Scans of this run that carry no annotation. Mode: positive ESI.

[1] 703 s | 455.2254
strong (>30%): 123.040 137.057 181.082 193.083 197.081 207.096 209.080 235.130 255.122 267.119 323.144 341.149 453.235 453.343

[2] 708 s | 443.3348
strong (>30%): 443.333
medium (5-30%): 123.042 137.056
weak (<5%): 181.050 181.085 183.061 197.076 237.111 255.121 275.158 295.147 399.247

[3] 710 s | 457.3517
strong (>30%): 457.351
medium (5-30%): 123.042 137.058 209.076
weak (<5%): 197.080 211.095 235.136 251.123 267.115

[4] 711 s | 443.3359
strong (>30%): 443.335
medium (5-30%): 123.041 197.081
weak (<5%): 121.064 165.092 177.086 179.105 193.085 209.082 237.108 251.125 253.102 255.120 441.330

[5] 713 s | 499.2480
strong (>30%): 123.041 179.067 181.086 209.077 223.094 237.110 255.120
medium (5-30%): 195.098 253.137 283.117 295.160 309.159 365.156 497.269

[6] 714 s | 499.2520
strong (>30%): 123.043 179.070 181.082 183.057 195.104 209.083 211.104 217.121 237.108 238.115 293.137 295.156 497.237 497.287

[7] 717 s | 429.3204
strong (>30%): 429.320
medium (5-30%): 197.082 427.298
weak (<5%): 90.982 137.062 427.233

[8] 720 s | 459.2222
strong (>30%): 457.351
medium (5-30%): 123.042 165.056 193.085 197.085 211.092 255.119

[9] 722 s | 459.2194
strong (>30%): 457.349
medium (5-30%): 123.041 158.963 183.062 237.110 255.117
weak (<5%): 137.057 251.130 267.116 295.154 401.261 459.219

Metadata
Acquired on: maXis
Run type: blank
Title: Urine Storage Study 5.16.22
MassIVE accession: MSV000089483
